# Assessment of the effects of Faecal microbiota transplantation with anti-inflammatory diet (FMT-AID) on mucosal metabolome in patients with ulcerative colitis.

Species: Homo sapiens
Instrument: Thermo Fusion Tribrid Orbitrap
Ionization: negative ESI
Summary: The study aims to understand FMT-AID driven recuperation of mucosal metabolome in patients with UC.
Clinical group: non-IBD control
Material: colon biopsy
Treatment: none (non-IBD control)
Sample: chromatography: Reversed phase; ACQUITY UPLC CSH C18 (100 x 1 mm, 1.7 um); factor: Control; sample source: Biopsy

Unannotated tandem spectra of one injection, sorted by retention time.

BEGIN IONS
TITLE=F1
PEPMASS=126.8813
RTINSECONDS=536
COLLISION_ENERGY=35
64.997 25
82.881 33
116.862 29
126.880 100
END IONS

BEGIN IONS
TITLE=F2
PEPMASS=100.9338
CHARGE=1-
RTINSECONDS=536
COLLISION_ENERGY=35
56.280 81
58.405 100
64.665 86
68.664 83
86.313 96
94.106 93
100.933 88
END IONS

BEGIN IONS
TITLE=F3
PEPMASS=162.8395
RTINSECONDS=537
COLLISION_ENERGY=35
85.945 2
118.992 10
156.953 2
162.838 100
END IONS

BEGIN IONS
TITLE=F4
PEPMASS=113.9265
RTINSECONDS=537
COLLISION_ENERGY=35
56.815 12
97.931 100
99.711 10
113.926 72
END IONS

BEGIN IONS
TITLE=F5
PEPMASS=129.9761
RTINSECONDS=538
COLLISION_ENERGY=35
61.988 100
77.955 5
88.040 15
88.914 6
125.026 6
END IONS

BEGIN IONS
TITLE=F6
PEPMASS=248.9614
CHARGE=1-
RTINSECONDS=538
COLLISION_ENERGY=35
90.904 5
92.920 54
112.985 100
123.891 3
136.909 38
137.024 4
175.077 4
180.899 5
183.017 3
184.103 4
END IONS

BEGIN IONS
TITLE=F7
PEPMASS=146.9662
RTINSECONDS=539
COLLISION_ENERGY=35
61.988 100
89.024 5
100.044 4
102.932 26
102.937 6
102.948 21
146.965 5
END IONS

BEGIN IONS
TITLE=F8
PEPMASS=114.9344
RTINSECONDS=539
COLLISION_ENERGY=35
54.512 8
58.259 7
75.421 8
76.602 10
76.785 8
90.578 9
96.403 8
97.931 90
114.934 100
END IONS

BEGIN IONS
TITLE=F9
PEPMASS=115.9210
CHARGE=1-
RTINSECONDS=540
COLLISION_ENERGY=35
83.930 2
99.925 100
115.920 100
END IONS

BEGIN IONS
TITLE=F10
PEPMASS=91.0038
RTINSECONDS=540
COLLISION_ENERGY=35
50.522 78
51.947 79
57.732 73
63.972 92
66.216 84
69.162 91
71.777 78
80.720 100
END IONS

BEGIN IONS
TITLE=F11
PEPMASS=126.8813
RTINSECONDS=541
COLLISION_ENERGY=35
58.400 83
61.508 59
81.212 83
82.675 77
84.497 93
107.784 71
126.880 100
END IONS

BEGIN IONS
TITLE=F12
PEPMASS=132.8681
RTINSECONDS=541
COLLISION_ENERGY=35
84.108 2
99.925 16
100.933 54
102.932 26
102.937 4
115.920 100
132.867 31
END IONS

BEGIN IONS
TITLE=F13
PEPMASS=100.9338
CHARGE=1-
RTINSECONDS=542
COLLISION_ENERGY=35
61.185 86
62.007 71
73.392 100
92.738 99
98.546 84
END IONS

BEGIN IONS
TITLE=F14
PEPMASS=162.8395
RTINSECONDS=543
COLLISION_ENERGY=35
60.065 2
67.064 2
91.128 2
118.029 3
118.992 7
162.838 100
END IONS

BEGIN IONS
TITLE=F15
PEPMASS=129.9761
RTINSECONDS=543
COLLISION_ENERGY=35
59.932 4
61.988 100
88.040 8
97.931 4
101.041 4
END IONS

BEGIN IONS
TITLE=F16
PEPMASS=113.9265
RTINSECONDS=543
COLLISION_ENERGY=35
58.902 10
83.091 10
97.931 100
113.926 92
END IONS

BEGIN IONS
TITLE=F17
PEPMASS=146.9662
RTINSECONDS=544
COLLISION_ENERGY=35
61.988 100
89.024 3
100.933 7
102.932 24
102.937 8
102.948 8
111.102 3
142.079 2
END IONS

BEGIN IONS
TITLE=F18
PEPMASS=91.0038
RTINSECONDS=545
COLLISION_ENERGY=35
50.829 83
57.872 91
60.088 87
62.969 84
67.170 100
END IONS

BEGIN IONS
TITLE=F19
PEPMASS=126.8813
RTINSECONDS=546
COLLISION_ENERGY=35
51.419 60
52.952 66
54.707 63
70.635 60
126.880 100
END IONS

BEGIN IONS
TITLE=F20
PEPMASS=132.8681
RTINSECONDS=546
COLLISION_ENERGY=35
82.938 1
99.925 16
100.933 56
101.924 3
102.932 18
102.937 4
115.920 100
132.867 23
END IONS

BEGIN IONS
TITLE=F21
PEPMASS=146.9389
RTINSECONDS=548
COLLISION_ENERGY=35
61.988 100
89.024 4
100.933 4
102.932 22
102.937 5
102.948 8
133.898 3
END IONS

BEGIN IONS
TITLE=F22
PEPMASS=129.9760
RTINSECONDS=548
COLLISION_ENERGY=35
59.924 2
61.988 100
73.081 2
85.047 2
88.040 4
END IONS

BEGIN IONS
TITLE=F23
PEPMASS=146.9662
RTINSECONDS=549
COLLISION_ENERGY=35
54.060 3
61.988 100
89.024 7
100.925 3
100.933 6
102.931 27
102.937 7
102.948 11
146.965 5
END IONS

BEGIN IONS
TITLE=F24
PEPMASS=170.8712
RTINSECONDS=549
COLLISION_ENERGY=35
75.008 2
86.066 2
87.039 2
125.873 5
126.880 100
127.076 5
END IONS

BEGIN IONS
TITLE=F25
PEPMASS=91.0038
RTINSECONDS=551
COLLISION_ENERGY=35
51.112 88
53.474 84
58.856 84
58.857 91
64.505 96
67.948 100
71.434 93
72.569 87
80.219 90
83.698 99
84.288 96
END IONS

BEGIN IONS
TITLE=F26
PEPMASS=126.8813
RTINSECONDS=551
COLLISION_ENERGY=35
50.656 89
52.012 89
59.650 84
70.610 100
83.670 78
89.363 80
90.494 81
93.002 83
103.245 90
110.702 96
112.591 79
END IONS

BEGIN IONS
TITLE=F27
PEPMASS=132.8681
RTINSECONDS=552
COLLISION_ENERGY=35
99.925 16
100.933 51
102.932 12
102.937 3
115.003 2
115.920 100
132.867 20
END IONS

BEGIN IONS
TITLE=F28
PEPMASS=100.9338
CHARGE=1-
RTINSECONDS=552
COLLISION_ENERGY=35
61.092 89
66.917 100
85.883 93
89.092 80
END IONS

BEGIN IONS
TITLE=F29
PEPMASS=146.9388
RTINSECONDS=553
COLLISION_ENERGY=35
61.988 100
100.925 28
102.931 71
102.937 19
102.948 96
104.143 21
107.890 18
END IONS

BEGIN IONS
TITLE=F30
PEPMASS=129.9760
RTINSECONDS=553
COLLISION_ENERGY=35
57.360 4
61.988 100
65.036 4
65.838 4
69.813 4
75.640 4
78.264 4
88.040 5
93.412 4
121.322 4
END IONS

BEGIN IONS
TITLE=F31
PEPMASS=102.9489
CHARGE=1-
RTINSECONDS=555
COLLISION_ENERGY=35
53.531 88
55.435 82
56.877 81
60.413 82
63.929 100
87.974 87
END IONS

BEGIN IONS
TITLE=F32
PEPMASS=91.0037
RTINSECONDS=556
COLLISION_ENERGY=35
50.738 100
61.088 87
63.280 87
END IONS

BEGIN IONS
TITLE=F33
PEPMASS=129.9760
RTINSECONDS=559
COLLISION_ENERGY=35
54.025 5
61.988 100
88.040 9
111.063 6
END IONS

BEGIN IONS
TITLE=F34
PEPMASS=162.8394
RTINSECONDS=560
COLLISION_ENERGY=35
118.992 1
162.838 100
END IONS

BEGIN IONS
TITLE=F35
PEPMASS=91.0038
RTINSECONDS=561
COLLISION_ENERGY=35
50.363 92
54.644 100
61.300 74
61.840 88
66.081 70
66.388 78
66.916 80
END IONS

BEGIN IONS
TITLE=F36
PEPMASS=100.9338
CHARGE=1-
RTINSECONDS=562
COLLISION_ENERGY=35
51.916 100
53.993 90
END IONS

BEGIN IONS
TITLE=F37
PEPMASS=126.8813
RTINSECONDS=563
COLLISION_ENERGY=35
55.994 12
67.886 11
100.071 12
100.136 13
115.972 16
126.880 100
END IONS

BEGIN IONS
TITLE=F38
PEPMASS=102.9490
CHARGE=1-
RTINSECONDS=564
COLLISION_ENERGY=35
53.257 96
59.997 86
60.721 83
66.811 100
80.228 87
86.673 83
END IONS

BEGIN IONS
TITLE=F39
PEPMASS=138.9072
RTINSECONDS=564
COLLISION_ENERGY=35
78.959 17
92.901 36
94.917 100
END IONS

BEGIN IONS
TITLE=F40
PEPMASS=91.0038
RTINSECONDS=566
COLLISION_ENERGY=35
58.767 90
71.082 100
81.408 95
88.420 93
END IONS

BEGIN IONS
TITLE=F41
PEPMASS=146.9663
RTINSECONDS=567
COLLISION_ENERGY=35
61.988 100
89.024 5
100.933 11
102.931 27
102.948 64
106.852 4
END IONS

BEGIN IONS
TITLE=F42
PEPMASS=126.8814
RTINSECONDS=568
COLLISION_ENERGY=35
54.172 35
56.185 31
58.675 37
66.246 30
71.601 34
89.368 31
105.788 37
105.891 31
114.627 33
126.880 100
END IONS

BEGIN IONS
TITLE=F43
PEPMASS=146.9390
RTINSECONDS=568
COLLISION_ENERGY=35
51.056 4
61.988 100
84.952 6
87.925 4
100.933 9
102.931 27
102.948 29
END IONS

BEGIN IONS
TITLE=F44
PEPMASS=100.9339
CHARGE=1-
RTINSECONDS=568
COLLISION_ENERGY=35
52.806 56
68.516 47
71.211 46
94.121 46
100.933 100
END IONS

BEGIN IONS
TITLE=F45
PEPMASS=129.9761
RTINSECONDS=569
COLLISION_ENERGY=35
61.988 100
86.040 5
88.040 10
END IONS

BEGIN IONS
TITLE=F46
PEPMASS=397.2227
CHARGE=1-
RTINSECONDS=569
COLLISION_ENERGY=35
96.960 9
102.933 58
146.923 47
171.102 14
173.081 8
192.928 31
193.084 23
199.133 10
211.133 14
221.115 18
223.095 9
233.115 22
249.110 9
315.193 10
329.233 100
333.207 11
351.215 90
397.223 19
END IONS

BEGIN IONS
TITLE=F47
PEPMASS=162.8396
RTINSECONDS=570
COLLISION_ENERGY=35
93.882 2
118.029 4
118.992 11
145.916 3
162.839 100
END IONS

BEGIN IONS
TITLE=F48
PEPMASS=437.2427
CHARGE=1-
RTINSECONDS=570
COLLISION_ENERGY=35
61.988 100
152.995 1
191.069 2
369.227 1
391.284 1
END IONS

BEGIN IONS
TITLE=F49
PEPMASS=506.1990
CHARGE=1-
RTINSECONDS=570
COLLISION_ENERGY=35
100.933 100
115.920 2
130.944 52
309.279 6
END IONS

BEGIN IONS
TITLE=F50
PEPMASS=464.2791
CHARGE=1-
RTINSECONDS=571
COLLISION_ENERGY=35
78.959 2
88.988 1
89.024 100
140.011 2
END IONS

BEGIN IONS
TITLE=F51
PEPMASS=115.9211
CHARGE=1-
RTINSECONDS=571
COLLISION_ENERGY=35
83.930 1
99.925 100
115.920 96
END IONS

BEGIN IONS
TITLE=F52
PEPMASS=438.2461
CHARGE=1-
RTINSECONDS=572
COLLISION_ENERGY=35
61.988 100
62.985 2
78.958 1
167.107 2
167.954 1
169.920 1
211.097 2
286.129 1
405.935 1
423.240 1
END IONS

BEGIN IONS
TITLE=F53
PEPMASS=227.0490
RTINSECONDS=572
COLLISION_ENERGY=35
70.998 5
78.958 3
86.993 16
102.988 27
114.988 8
130.983 92
135.081 11
144.999 5
153.090 3
158.978 63
163.076 3
181.071 7
181.086 8
183.138 10
191.071 14
210.919 3
221.153 3
227.047 100
END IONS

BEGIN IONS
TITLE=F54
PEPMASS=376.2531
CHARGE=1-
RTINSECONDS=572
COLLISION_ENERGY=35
94.996 2
96.992 8
97.992 3
105.017 4
106.017 2
152.984 3
153.983 3
155.014 5
175.020 4
211.005 2
212.005 4
231.012 3
232.012 6
310.041 7
312.036 2
329.047 2
330.047 35
376.250 100
END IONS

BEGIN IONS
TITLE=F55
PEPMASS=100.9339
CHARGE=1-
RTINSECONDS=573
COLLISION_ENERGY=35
61.425 100
65.686 84
71.174 81
77.538 99
93.264 94
END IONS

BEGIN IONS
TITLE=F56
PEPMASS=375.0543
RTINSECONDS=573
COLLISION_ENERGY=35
94.997 6
96.992 22
105.017 13
133.012 6
135.008 4
152.984 15
155.014 17
163.005 5
175.020 13
211.006 15
231.012 22
232.108 11
233.112 8
290.185 8
291.190 7
309.040 19
311.036 6
329.046 100
END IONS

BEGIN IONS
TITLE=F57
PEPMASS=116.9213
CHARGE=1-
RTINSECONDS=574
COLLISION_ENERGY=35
73.029 4
99.925 100
100.926 15
116.921 13
END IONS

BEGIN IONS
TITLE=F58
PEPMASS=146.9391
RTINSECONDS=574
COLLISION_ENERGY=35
61.988 100
78.994 6
100.933 8
102.931 43
102.937 10
102.948 19
112.999 6
119.939 6
END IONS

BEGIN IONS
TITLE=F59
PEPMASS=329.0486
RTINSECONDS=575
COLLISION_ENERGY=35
96.992 15
102.933 18
105.017 12
152.984 10
155.014 9
171.102 7
175.020 8
199.133 14
211.006 9
211.133 10
220.146 37
221.154 100
231.012 11
236.105 96
270.010 11
293.175 54
309.039 11
329.045 13
END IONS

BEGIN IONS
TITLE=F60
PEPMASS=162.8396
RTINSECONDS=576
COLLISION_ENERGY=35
59.021 3
64.053 3
118.029 4
118.992 17
162.838 100
END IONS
